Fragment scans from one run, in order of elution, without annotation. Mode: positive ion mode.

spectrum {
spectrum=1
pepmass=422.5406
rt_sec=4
m/e  Intensity
131.0033  470
149.0124  1000
167.0237  699
278.9881  160
}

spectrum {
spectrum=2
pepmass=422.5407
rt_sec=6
m/e  Intensity
131.0023  981
149.0130  1000
167.0230  665
307.9944  245
}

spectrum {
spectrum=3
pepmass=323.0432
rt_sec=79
m/e  Intensity
116.9630  94
117.0350  46
134.9733  128
135.0465  64
141.0162  50
145.0468  58
145.0874  53
146.9736  80
148.9901  281
150.9699  70
159.0076  48
162.9920  151
163.0396  348
164.9853  1000
177.0204  102
187.0076  102
203.0477  55
205.0194  176
206.9933  78
231.0306  81
261.0424  115
263.0205  57
}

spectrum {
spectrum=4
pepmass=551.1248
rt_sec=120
m/e  Intensity
135.0441  48
145.0288  41
163.0408  1000
164.0437  102
185.0104  19
187.0271  20
231.0211  39
249.0309  42
255.0184  18
273.0309  72
361.0430  18
369.0529  16
374.0760  33
387.0585  21
393.0529  40
405.0693  34
411.0619  120
412.0642  23
423.0817  25
429.0714  166
430.0714  25
447.0833  20
}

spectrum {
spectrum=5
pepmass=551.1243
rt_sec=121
m/e  Intensity
117.0338  18
135.0445  43
145.0296  38
163.0399  1000
164.0444  93
185.0139  16
231.0190  24
237.0104  17
249.0297  41
255.0211  24
273.0298  63
374.0735  20
377.0844  20
383.0607  19
387.0602  34
393.0492  44
405.0721  43
411.0605  113
412.0620  18
429.0702  133
430.0759  27
447.0802  19
}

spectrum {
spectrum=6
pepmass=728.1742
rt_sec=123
m/e  Intensity
145.0293  13
163.0403  982
164.0437  106
185.0214  18
215.0540  25
355.1038  136
356.1062  27
359.0735  22
374.0778  99
375.1267  95
376.1298  14
377.0856  1000
378.0891  137
379.0896  12
411.0620  27
423.0829  11
429.0726  39
551.1238  29
551.6254  14
567.1039  15
585.1148  55
586.1199  16
}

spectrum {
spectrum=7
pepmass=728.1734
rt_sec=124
m/e  Intensity
163.0400  945
164.0434  87
165.0445  14
215.0552  20
337.0929  11
355.1033  163
356.1071  30
359.0732  20
374.0779  91
375.1273  84
377.0856  1000
378.0894  138
379.0890  10
411.0603  30
429.0725  31
551.1270  32
551.6287  16
567.1027  18
585.1148  55
586.1189  14
}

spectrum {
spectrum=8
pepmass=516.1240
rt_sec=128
m/e  Intensity
85.0291  29
117.0340  26
135.0449  75
145.0298  48
163.0400  1000
164.0418  129
165.0448  22
203.0201  25
231.0179  49
249.0296  76
255.0162  39
267.0506  30
273.0302  118
341.0572  30
367.0329  31
375.0399  23
393.0612  80
411.0600  179
412.0615  25
429.0688  162
430.0744  52
447.0808  34
}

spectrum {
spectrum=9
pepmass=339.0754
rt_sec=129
m/e  Intensity
110.9741  55
135.0456  338
143.0039  57
145.0307  153
149.0142  96
161.0147  72
163.0399  1000
164.0475  126
164.9851  78
167.0236  55
169.0185  86
185.0174  64
189.0039  63
201.0088  68
203.0234  59
219.0160  180
231.0203  81
237.0342  162
249.0328  84
255.0146  112
267.0381  92
273.0290  393
}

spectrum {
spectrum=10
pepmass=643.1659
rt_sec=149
m/e  Intensity
123.0452  214
147.0468  121
189.0581  101
201.0583  141
203.0343  491
213.0565  109
227.0363  237
233.0452  221
239.0372  217
245.0445  137
257.0461  205
281.0454  1000
282.0454  107
283.0630  116
299.0559  416
311.0558  96
387.0848  76
409.0993  98
433.0924  266
451.1062  241
452.1141  101
491.1157  74
}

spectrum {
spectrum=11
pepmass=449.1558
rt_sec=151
m/e  Intensity
119.0483  22
123.0446  162
135.0821  16
147.0457  63
148.0475  17
151.0407  20
153.0571  30
163.0398  15
165.0560  1000
166.0584  111
167.0613  24
177.0548  49
182.0866  17
189.0584  22
195.0663  40
196.0703  16
207.0663  87
208.0686  18
273.1325  18
317.1037  543
318.1040  91
}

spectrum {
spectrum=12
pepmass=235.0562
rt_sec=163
m/e  Intensity
91.0534  248
92.0564  43
98.9757  121
116.9630  37
116.9850  53
119.0493  538
120.0533  58
124.9912  80
131.0023  263
134.9984  44
143.0028  171
147.0453  1000
148.0491  136
149.0127  360
153.0046  32
155.0591  31
158.9981  31
161.0151  99
164.9822  39
167.0232  115
170.9977  32
189.0090  59
}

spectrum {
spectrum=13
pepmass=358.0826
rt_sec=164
m/e  Intensity
117.0313  71
119.0491  160
125.0644  46
137.0597  57
145.0302  242
147.0446  1000
148.0460  51
163.0439  76
177.0559  428
178.0594  52
179.1073  154
184.0731  44
193.0491  288
194.0538  169
197.1188  89
315.0850  44
}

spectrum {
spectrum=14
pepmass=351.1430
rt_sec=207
m/e  Intensity
98.9762  51
107.0496  581
108.0526  62
169.0493  49
170.9985  45
175.0347  120
177.0060  46
189.0076  93
201.0069  57
219.0230  64
223.0464  52
225.0087  73
237.0325  61
238.0508  120
243.0204  189
261.0268  109
295.0310  46
313.0397  214
314.0434  62
331.0504  1000
332.0516  149
349.0601  780
}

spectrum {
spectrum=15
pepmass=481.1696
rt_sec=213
m/e  Intensity
145.0511  32
149.0126  32
291.0921  39
317.0677  209
349.1292  30
481.1686  1000
}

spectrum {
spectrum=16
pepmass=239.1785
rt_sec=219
m/e  Intensity
69.0693  167
111.0578  226
120.0631  333
129.0684  137
143.0387  167
147.0341  111
157.0560  323
161.0490  195
171.0705  171
175.0651  605
175.1186  104
184.1236  103
185.0862  205
189.0795  273
193.0760  891
203.0972  595
207.0917  407
211.0855  90
219.0911  241
221.1077  1000
222.1110  92
237.1014  101
}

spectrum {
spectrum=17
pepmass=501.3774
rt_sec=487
m/e  Intensity
203.0547  112
365.1090  47
501.3767  1000
}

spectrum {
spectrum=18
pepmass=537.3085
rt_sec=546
m/e  Intensity
203.0538  233
282.2780  47
336.8048  52
365.1112  54
537.3107  1000
}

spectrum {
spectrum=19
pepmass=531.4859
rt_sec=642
m/e  Intensity
185.0448  142
193.0090  68
203.0548  354
205.0698  49
318.7917  45
334.8094  41
365.1071  1000
366.1098  205
367.1155  47
426.8087  37
531.4846  556
}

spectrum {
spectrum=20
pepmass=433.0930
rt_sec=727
m/e  Intensity
90.9761  249
132.9881  39
135.0028  48
158.9646  298
184.8903  73
185.0429  198
203.0544  565
204.0617  34
226.9522  181
311.2965  71
365.1079  1000
366.1075  155
367.1231  43
}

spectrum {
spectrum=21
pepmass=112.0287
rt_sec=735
m/e  Intensity
56.9652  423
57.9356  307
59.9308  198
72.9373  1000
87.0039  189
90.9482  554
93.0196  457
97.0093  398
99.9485  608
101.9487  211
102.9578  177
106.0169  232
108.9580  276
}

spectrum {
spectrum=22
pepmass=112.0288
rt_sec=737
m/e  Intensity
56.9655  281
57.9365  848
59.9314  375
72.9372  783
84.0142  311
90.9477  1000
93.0201  492
97.0099  961
99.0068  301
99.9460  527
101.9485  589
103.9417  385
106.0153  612
}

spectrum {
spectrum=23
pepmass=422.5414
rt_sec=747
m/e  Intensity
58.9627  132
131.0027  1000
134.9973  139
149.0133  889
167.0242  459
235.9080  165
245.9500  126
247.9093  171
300.8904  139
393.9679  242
415.9712  128
}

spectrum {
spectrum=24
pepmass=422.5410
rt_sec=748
m/e  Intensity
131.0024  932
149.0129  1000
164.9855  146
167.0251  627
236.9221  124
238.9485  127
245.9403  127
247.9084  211
282.9212  133
294.9193  147
317.9956  122
331.9553  132
415.9710  157
}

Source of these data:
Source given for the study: food metagenome
Instrument: maXis
Study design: Global FoodOmics survey of thousands of food and beverage samples, ethanol-extracted and profiled by untargeted LC-MS/MS. It includes a cider fermentation time series of apple juice and skin sampled over fermentation days across orchards and apple varieties.
Run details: latitude and longitude as deposited: 33.07 N, 116.59 W; time: day 3 of fermentation; extract: methanol; method: C18 reverse phase, positive ESI, maXis Impact HD; strain: apple variety Ribston Pippen; material: supernatant from fermenting juice
Dataset: GFOP - Food - Plate1-26;28
Keywords: Food, Global FoodOmics, GFOP, Beverage
Repository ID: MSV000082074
